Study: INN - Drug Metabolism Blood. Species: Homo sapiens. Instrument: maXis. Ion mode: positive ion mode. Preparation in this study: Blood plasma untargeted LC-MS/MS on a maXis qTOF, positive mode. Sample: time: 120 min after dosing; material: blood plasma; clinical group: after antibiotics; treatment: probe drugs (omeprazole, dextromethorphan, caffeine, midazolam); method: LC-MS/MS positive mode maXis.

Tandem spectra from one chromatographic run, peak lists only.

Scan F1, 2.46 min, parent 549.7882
549.790,100%;541.280,2%;530.038,3%;507.756,2%;488.319,3%;475.922,2%;453.184,2%;433.018,2%;379.714,2%;366.855,2%;354.079,2%;345.160,2%;341.180,2%;325.149,2%;324.149,12%;316.136,3%;313.132,2%;298.160,3%;297.153,5%;296.151,10%;290.015,2%;288.208,2%;271.181,3%;246.106,3%;216.110,2%;203.972,2%;199.179,2%;179.093,2%;175.118,7%;170.062,2%;169.074,2%;159.093,5%;137.072,1%;132.078,1%;111.069,3%;110.070,24%

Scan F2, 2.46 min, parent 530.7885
530.791,100%;527.309,2%;523.759,2%;523.269,4%;522.744,3%;522.286,5%;517.181,2%;516.977,2%;507.278,2%;489.263,2%;487.240,2%;486.253,2%;460.225,2%;452.741,2%;415.500,2%;404.714,3%;404.217,3%;384.920,2%;348.127,2%;305.164,2%;290.984,2%;286.181,3%;258.182,2%;226.116,3%;224.048,2%;190.099,2%;189.089,4%;185.127,3%;176.122,3%;175.120,5%;158.093,2%;157.134,7%;157.105,4%;112.086,4%;90.974,2%;86.061,2%

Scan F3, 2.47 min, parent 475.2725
459.267,4%;437.915,4%;414.901,7%;414.234,66%;413.899,100%;358.727,4%;358.225,9%;357.724,33%;282.182,4%;186.133,4%;185.129,21%;183.151,18%;175.119,5%;157.134,16%;86.095,17%

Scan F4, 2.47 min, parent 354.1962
348.188,19%;338.173,7%;329.989,5%;323.191,8%;322.189,35%;321.674,7%;305.165,37%;299.161,12%;288.139,7%;274.158,9%;254.163,38%;237.130,8%;235.112,12%;219.150,8%;217.138,24%;212.136,5%;210.126,49%;195.113,30%;177.102,8%;176.120,7%;175.119,19%;172.107,5%;165.124,8%;158.093,14%;157.109,35%;133.091,6%;121.084,10%;120.081,100%;115.087,8%

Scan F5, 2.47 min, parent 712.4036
712.407,100%;710.613,2%;703.422,3%;697.439,2%;693.377,2%;655.845,2%;653.737,2%;653.130,2%;650.352,2%;639.917,3%;636.166,2%;621.344,2%;620.841,2%;613.339,3%;609.909,2%;608.330,2%;579.760,3%;562.931,3%;528.294,2%;527.608,2%;455.251,2%;417.237,2%;406.723,2%;357.736,2%;353.217,2%;334.813,2%;295.133,2%;274.098,2%;228.174,2%;204.089,3%;200.104,2%;175.116,4%;173.128,3%;144.063,2%;112.089,2%

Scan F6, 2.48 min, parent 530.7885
530.786,100%;528.225,5%;524.246,6%;522.759,18%;520.896,7%;501.599,5%;501.238,4%;500.269,4%;495.100,5%;488.238,7%;488.186,6%;467.243,5%;453.754,7%;415.849,4%;414.878,5%;372.887,6%;370.912,7%;369.868,5%;354.206,7%;336.099,5%;323.174,4%;318.919,5%;313.114,5%;254.159,6%;237.141,4%;233.165,7%;229.127,4%;215.121,7%;209.141,6%;175.118,14%;170.099,6%;162.906,5%;141.065,4%;135.005,4%;120.081,5%;116.071,5%

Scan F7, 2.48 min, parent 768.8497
768.849,100%;760.847,2%;760.343,4%;759.850,5%;759.421,2%;758.414,8%;676.318,2%;675.817,3%;647.336,2%;646.335,5%;645.332,16%;633.302,1%;633.216,1%;632.298,1%;632.223,3%;614.201,2%;575.295,2%;574.293,10%;460.171,5%;446.257,2%;446.150,2%;445.253,12%;432.176,1%;428.139,1%;388.235,2%;359.122,1%;354.177,1%;331.126,2%;320.125,1%;313.117,3%;284.088,1%;274.106,3%;243.145,1%;203.070,1%;187.072,6%;175.119,4%

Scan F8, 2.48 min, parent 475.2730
459.274,7%;437.915,4%;427.249,5%;415.235,7%;414.906,7%;414.232,73%;413.899,100%;385.221,4%;358.724,7%;358.225,13%;357.723,42%;316.115,5%;211.143,8%;186.135,7%;185.128,22%;184.153,3%;183.149,13%;175.120,7%;158.136,5%;157.135,19%;86.094,17%

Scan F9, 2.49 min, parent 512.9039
511.294,9%;510.282,9%;482.215,20%;473.709,9%;463.157,11%;446.239,14%;446.162,34%;445.255,94%;388.230,48%;376.190,11%;372.215,9%;371.127,12%;354.088,10%;353.656,10%;335.030,10%;331.211,12%;327.141,11%;258.107,12%;244.097,10%;243.147,13%;227.140,10%;201.087,25%;200.142,9%;187.073,30%;185.057,15%;178.114,12%;178.058,16%;176.125,9%;173.093,30%;169.062,11%;159.077,16%;144.083,10%;141.066,12%;120.081,70%;102.057,19%;86.096,100%

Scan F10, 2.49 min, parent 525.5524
525.551,100%;522.272,6%;520.215,10%;519.566,8%;514.537,6%;507.545,5%;501.882,17%;496.206,7%;486.188,6%;479.110,6%;472.217,17%;464.725,5%;464.206,5%;463.860,7%;463.530,17%;462.135,9%;445.249,7%;423.511,5%;422.501,6%;406.324,6%;394.154,5%;388.227,9%;336.086,9%;326.222,6%;187.074,10%;183.152,6%;159.076,6%;158.099,7%;142.056,7%;141.064,5%;120.081,16%;86.094,8%

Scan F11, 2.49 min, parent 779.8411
779.838,100%;778.335,4%;777.301,3%;776.940,2%;776.823,2%;762.884,4%;742.377,3%;741.602,3%;736.330,3%;734.972,2%;724.292,3%;687.817,8%;687.310,4%;686.804,4%;666.776,3%;652.722,4%;638.994,2%;553.102,2%;508.301,2%;495.048,2%;491.168,3%;468.126,3%;454.151,2%;446.170,2%;371.113,2%;366.098,2%;364.792,2%;331.124,2%;283.104,2%;223.096,3%;218.925,3%;215.816,4%;209.144,2%;176.123,2%;172.078,3%;156.010,2%

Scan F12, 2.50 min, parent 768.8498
768.849,100%;762.277,1%;761.432,1%;761.289,1%;760.421,1%;760.343,3%;759.841,4%;759.420,3%;758.410,8%;676.822,2%;676.324,2%;675.823,5%;647.349,2%;646.336,5%;645.335,15%;632.218,1%;575.294,2%;574.293,8%;460.169,4%;447.150,1%;446.245,2%;446.151,3%;445.252,14%;442.163,1%;432.172,2%;428.138,1%;388.228,2%;331.127,3%;313.115,3%;274.104,4%;256.094,2%;244.097,2%;242.081,2%;187.073,7%;185.059,1%;175.120,2%

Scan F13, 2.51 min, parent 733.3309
733.330,100%;729.869,5%;724.323,10%;709.247,6%;690.234,10%;675.822,6%;663.354,4%;646.341,11%;645.537,5%;645.336,26%;645.157,4%;575.290,8%;574.301,13%;497.195,5%;446.258,8%;445.253,7%;440.201,4%;428.228,4%;410.130,4%;389.149,4%;361.131,5%;359.119,7%;353.143,4%;331.210,5%;284.089,6%;260.087,6%;242.076,7%;239.105,8%;203.069,5%;197.054,5%;195.115,4%;187.074,6%;185.057,4%;182.083,21%;175.117,6%;130.048,6%

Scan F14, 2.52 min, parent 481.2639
481.260,100%;472.761,8%;460.189,10%;435.096,10%;424.271,12%;417.254,16%;416.720,14%;408.213,12%;402.225,10%;380.826,10%;380.201,9%;375.975,11%;368.837,10%;356.130,10%;353.165,12%;341.186,10%;323.685,12%;323.182,12%;309.186,11%;287.160,9%;251.146,14%;229.154,13%;204.102,8%;159.092,29%;133.104,15%;132.102,11%;129.113,8%;86.098,22%

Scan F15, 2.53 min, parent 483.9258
482.252,19%;481.263,35%;480.744,18%;444.464,15%;439.972,13%;416.895,11%;414.224,12%;407.434,12%;402.863,14%;380.708,10%;380.213,10%;351.172,11%;312.142,11%;309.182,11%;300.692,11%;292.983,10%;288.985,10%;282.974,9%;272.154,9%;252.169,14%;240.152,9%;223.166,10%;211.067,10%;161.099,13%;160.094,11%;159.094,29%;132.102,100%;86.094,63%;84.044,13%

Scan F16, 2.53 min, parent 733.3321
733.336,100%;731.241,26%;651.561,19%;645.334,64%;574.300,29%;562.182,19%;466.239,17%;445.247,19%;402.132,25%;389.132,21%;388.234,17%;353.142,25%;274.120,25%;242.079,29%;240.134,22%;203.101,17%;203.070,18%;202.083,22%;193.098,27%;187.072,22%;186.063,19%;182.080,49%;145.064,17%;136.077,17%;117.067,19%;86.093,17%

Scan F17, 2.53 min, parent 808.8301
808.830,100%;806.897,4%;761.270,13%;760.849,5%;760.350,11%;759.845,15%;759.414,9%;758.417,17%;750.833,4%;724.835,4%;667.319,7%;666.832,7%;647.333,4%;646.340,15%;645.333,31%;614.201,6%;596.189,6%;574.299,18%;543.168,8%;541.147,5%;540.140,8%;500.186,5%;446.258,5%;445.253,18%;442.157,24%;431.153,4%;331.200,5%;313.118,10%;295.104,7%;261.162,5%;256.093,9%;242.075,7%;238.082,4%;187.074,6%;184.799,4%;175.120,10%

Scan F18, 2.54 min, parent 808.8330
808.830,100%;761.365,3%;761.276,4%;760.845,4%;760.342,9%;759.847,14%;759.418,7%;758.416,14%;724.834,2%;724.341,2%;712.173,5%;689.292,2%;667.316,3%;646.336,9%;645.334,16%;632.803,2%;614.198,3%;596.197,3%;575.306,2%;574.297,12%;540.133,3%;499.171,3%;446.256,3%;445.254,14%;442.159,5%;428.138,7%;388.236,2%;379.123,3%;331.214,3%;313.117,4%;284.090,3%;256.095,4%;238.083,5%;175.117,3%;159.076,3%;140.011,3%

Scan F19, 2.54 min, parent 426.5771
415.198,22%;414.196,19%;393.895,8%;372.228,9%;371.251,10%;359.243,10%;350.232,19%;338.961,7%;323.173,9%;312.208,12%;296.155,13%;288.204,8%;286.143,26%;285.139,20%;279.134,8%;267.143,13%;258.140,10%;257.140,52%;227.128,9%;226.150,16%;212.120,14%;185.107,7%;166.045,10%;147.076,10%;138.065,8%;129.101,15%;120.080,100%;111.075,9%;110.070,36%;84.079,11%

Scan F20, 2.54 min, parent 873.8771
873.875,100%;871.377,7%;865.893,7%;858.305,7%;795.218,6%;790.390,7%;740.316,8%;732.770,8%;732.306,15%;723.320,11%;718.920,6%;698.406,7%;676.344,6%;675.344,8%;674.341,13%;641.974,6%;639.867,8%;630.930,7%;628.191,6%;613.253,7%;595.230,7%;594.123,6%;580.264,6%;564.333,8%;527.280,12%;521.236,6%;414.882,7%;382.932,6%;374.108,11%;369.195,11%;334.165,6%;323.095,6%;258.144,9%;208.111,7%;189.099,6%;175.038,8%

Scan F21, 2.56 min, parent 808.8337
808.829,100%;806.374,3%;800.786,4%;761.282,4%;760.857,6%;760.334,8%;759.846,11%;759.429,3%;758.416,8%;751.876,3%;724.840,3%;712.196,4%;667.321,3%;646.336,3%;645.339,12%;644.003,3%;614.207,5%;612.219,3%;603.786,3%;575.211,3%;574.292,12%;532.275,3%;511.725,3%;509.116,3%;445.974,3%;445.251,17%;442.150,3%;393.105,3%;388.232,3%;354.078,5%;314.131,3%;313.121,4%;274.196,3%;256.087,6%;242.080,4%;228.093,6%

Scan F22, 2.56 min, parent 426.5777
424.757,17%;415.201,30%;414.189,53%;394.220,21%;379.015,18%;372.238,22%;359.183,16%;350.733,17%;350.233,26%;350.206,16%;345.090,18%;330.232,18%;320.169,32%;293.056,16%;285.137,67%;258.149,35%;257.138,100%;240.120,29%;238.988,22%;226.159,32%;214.138,18%;213.123,17%;207.057,16%;129.101,49%;120.079,99%;110.070,93%

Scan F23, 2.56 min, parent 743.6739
743.669,100%;741.285,14%;740.547,13%;740.218,17%;738.374,13%;733.579,17%;732.879,12%;732.330,20%;732.002,16%;722.338,11%;721.201,14%;720.357,11%;718.333,14%;694.373,11%;687.720,14%;680.873,24%;680.363,23%;669.844,11%;656.470,12%;654.629,16%;616.787,12%;609.054,11%;607.047,11%;606.330,13%;569.295,14%;561.633,11%;549.768,17%;462.113,11%;438.210,12%;352.183,17%;344.187,11%;326.111,14%;318.151,14%;268.127,12%;253.139,14%;120.077,18%

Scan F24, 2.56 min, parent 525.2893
525.291,100%;510.035,4%;500.228,4%;487.240,7%;470.203,6%;445.224,3%;429.287,5%;388.871,3%;376.916,5%;368.664,4%;351.020,3%;297.086,3%;289.088,3%;287.213,4%;267.039,4%;250.171,4%;242.293,4%;235.115,4%;233.136,4%;226.943,5%;203.018,5%;185.124,2%;172.059,3%;157.131,8%;138.054,8%

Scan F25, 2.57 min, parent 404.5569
402.291,15%;401.290,72%;399.219,11%;398.888,30%;392.888,10%;385.155,9%;384.260,8%;360.856,12%;353.672,12%;339.672,16%;327.657,13%;327.159,17%;324.157,9%;318.654,8%;318.150,10%;313.161,17%;296.151,22%;288.206,100%;277.163,8%;271.178,35%;252.156,10%;251.152,74%;234.125,17%;223.155,18%;201.147,18%;201.126,21%;176.118,8%;175.120,53%;173.128,36%;166.062,35%;159.090,23%;158.092,19%;156.116,11%;130.064,21%;110.070,22%;86.095,79%

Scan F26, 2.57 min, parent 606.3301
606.330,100%;597.817,3%;596.767,2%;588.800,3%;550.796,3%;550.292,15%;549.785,34%;541.781,3%;477.813,2%;449.207,3%;442.234,3%;437.226,8%;403.156,5%;391.229,3%;340.125,3%;324.143,3%;317.175,2%;317.137,4%;306.148,3%;295.787,3%;274.091,3%;271.177,3%;271.084,3%;252.159,6%;252.114,2%;251.150,29%;246.179,3%;234.126,12%;223.158,12%;178.133,7%;175.121,6%;173.132,3%;169.072,3%;166.063,12%;138.065,2%;130.065,3%

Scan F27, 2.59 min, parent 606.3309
606.330,100%;553.274,3%;550.290,16%;549.788,15%;544.214,4%;511.308,2%;510.891,2%;485.115,2%;472.766,2%;472.234,2%;468.022,3%;454.185,2%;437.231,3%;406.214,2%;374.187,3%;325.146,2%;290.169,2%;288.207,2%;288.134,4%;271.106,3%;251.153,27%;246.104,3%;234.126,4%;224.155,3%;223.158,9%;207.088,2%;173.126,2%;170.097,2%;169.062,2%;166.061,18%;159.085,3%;138.062,3%;110.070,7%

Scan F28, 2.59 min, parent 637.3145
635.463,36%;635.326,23%;635.177,30%;635.046,65%;634.900,100%;634.762,40%;634.344,16%;633.059,24%;632.816,30%;606.283,44%;605.797,66%;540.267,32%;500.254,16%;499.745,23%;464.224,16%;437.885,15%;437.219,40%;421.196,15%;420.240,21%;419.235,28%;404.202,31%;351.179,15%;310.138,22%;253.093,21%;235.112,21%;225.096,20%;214.116,18%;213.085,16%;186.126,63%;185.132,29%;185.089,18%;175.117,19%;157.133,74%;110.070,33%

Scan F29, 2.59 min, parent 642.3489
640.459,38%;640.309,40%;639.885,39%;638.841,63%;638.820,50%;637.836,50%;637.599,45%;632.675,50%;632.345,43%;582.572,36%;570.983,47%;544.782,45%;470.674,67%;448.965,37%;420.169,53%;343.201,58%;330.193,39%;325.188,100%;324.882,43%;315.209,52%;297.184,50%;273.157,49%;266.167,50%;244.130,54%;226.123,85%;216.136,56%;204.141,40%;201.121,88%;175.121,59%;173.129,84%;143.080,57%

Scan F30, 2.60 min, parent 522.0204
522.024,4%;519.554,4%;500.336,4%;500.264,4%;486.918,5%;471.879,3%;401.225,4%;337.195,4%;328.148,4%;314.170,4%;304.667,4%;272.166,5%;252.111,5%;244.097,4%;234.099,4%;214.094,3%;202.129,6%;201.124,32%;201.090,9%;197.121,4%;195.083,3%;174.133,15%;173.128,100%;173.094,15%;155.080,6%;87.055,6%;86.094,15%

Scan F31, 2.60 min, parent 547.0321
547.028,17%;545.146,26%;543.289,17%;543.044,19%;542.280,16%;541.261,18%;540.923,31%;540.267,34%;500.241,24%;499.747,29%;492.231,16%;444.474,20%;444.215,21%;437.222,31%;420.247,18%;419.240,44%;415.695,21%;412.255,46%;396.001,17%;395.237,30%;385.263,16%;367.233,17%;360.191,15%;323.192,24%;299.175,34%;281.164,33%;242.147,67%;235.123,30%;214.159,100%;213.088,36%;198.133,24%;197.129,37%;175.116,31%;127.090,17%;110.071,17%;86.095,22%

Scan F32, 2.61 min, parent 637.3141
635.670,15%;635.320,17%;635.181,49%;635.041,88%;634.898,100%;634.793,17%;634.744,17%;634.600,23%;633.562,13%;633.070,18%;632.811,23%;618.766,15%;605.792,32%;604.594,18%;570.653,12%;556.298,32%;513.254,12%;499.755,18%;438.224,19%;437.218,48%;419.246,23%;350.140,13%;214.119,25%;186.127,31%;185.132,66%;157.134,30%;127.085,12%;110.071,21%;86.097,17%

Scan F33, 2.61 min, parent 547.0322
542.529,71%;540.928,33%;540.264,95%;539.605,46%;508.946,33%;500.254,32%;499.753,67%;464.215,44%;444.220,83%;443.970,66%;437.218,58%;419.240,45%;412.262,55%;379.677,33%;367.236,42%;350.155,51%;312.163,33%;310.137,48%;299.172,79%;242.154,69%;214.153,95%;213.088,82%;197.129,55%;185.095,34%;155.083,58%;110.070,44%;86.094,100%

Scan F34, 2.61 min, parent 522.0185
472.234,13%;471.740,9%;440.912,8%;435.996,12%;421.885,12%;399.156,8%;390.128,9%;383.186,8%;372.180,18%;365.196,27%;337.199,11%;273.001,8%;272.001,8%;231.110,8%;225.126,9%;224.116,11%;201.991,11%;201.125,81%;201.086,14%;195.093,9%;185.132,15%;174.129,9%;173.128,100%;173.089,10%;156.083,9%;155.082,15%;89.062,12%;86.091,16%

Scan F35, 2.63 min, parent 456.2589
454.264,3%;450.264,9%;421.254,9%;409.240,10%;408.909,36%;408.239,100%;402.963,3%;402.907,3%;398.234,6%;370.242,3%;329.704,3%;299.177,3%;282.184,7%;237.131,6%;214.120,5%;186.127,6%;185.128,3%;175.117,4%;171.106,3%;169.097,9%;157.134,18%;145.061,15%;141.100,6%;120.064,3%;117.066,10%;115.089,4%;99.053,9%;86.095,9%

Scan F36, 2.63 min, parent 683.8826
683.882,100%;682.160,8%;660.376,8%;652.348,9%;624.306,8%;617.393,8%;612.364,22%;559.320,8%;558.307,8%;540.265,9%;528.296,8%;505.106,13%;463.842,9%;447.211,8%;446.068,9%;430.168,9%;421.261,8%;418.199,9%;396.231,16%;375.152,8%;322.153,15%;314.150,9%;310.179,11%;223.149,7%;220.113,9%;217.135,10%;155.083,8%;141.106,11%;137.090,10%;135.000,9%

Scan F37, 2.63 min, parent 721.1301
721.124,100%;718.345,17%;692.357,17%;689.355,18%;681.608,14%;674.692,11%;632.384,12%;627.294,11%;608.796,18%;606.346,13%;606.293,11%;594.977,15%;592.286,13%;591.947,21%;591.628,13%;577.782,12%;574.286,12%;555.736,12%;554.820,11%;540.939,12%;539.287,12%;535.126,11%;513.253,20%;504.888,11%;466.744,12%;426.247,11%;415.187,11%;392.737,11%;247.036,12%;245.124,11%;231.089,13%;205.844,16%;201.123,14%;197.099,18%;173.130,11%;86.094,13%

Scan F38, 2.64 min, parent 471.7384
462.734,5%;454.200,3%;453.191,8%;397.691,3%;397.185,5%;392.194,3%;383.189,4%;349.656,7%;341.147,5%;324.145,15%;316.132,6%;306.122,6%;296.150,10%;245.187,20%;201.123,7%;159.091,6%;133.106,3%;132.102,84%;110.069,5%;87.099,6%;86.095,100%

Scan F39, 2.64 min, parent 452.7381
452.736,13%;444.230,4%;443.728,4%;416.234,5%;409.241,3%;408.239,15%;372.210,4%;370.704,7%;370.199,6%;361.192,9%;356.202,5%;350.168,9%;322.172,3%;321.672,10%;264.147,15%;263.142,100%;254.162,6%;228.139,3%;217.129,4%;195.112,8%;192.117,4%;185.095,5%;169.101,3%;157.134,5%;157.102,3%;155.080,5%;141.106,3%;120.080,11%;110.075,3%

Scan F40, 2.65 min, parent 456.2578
453.739,15%;452.686,10%;450.921,10%;436.791,11%;422.255,10%;409.240,16%;408.912,27%;408.243,100%;398.235,9%;364.714,13%;362.205,12%;323.175,11%;309.171,13%;305.160,13%;282.183,13%;280.171,10%;270.194,10%;265.133,9%;264.144,29%;263.143,38%;252.137,11%;247.148,9%;242.117,12%;237.141,18%;217.067,9%;195.119,15%;185.129,16%;169.094,22%;157.136,12%;141.101,27%;120.080,25%;117.065,29%;99.055,12%
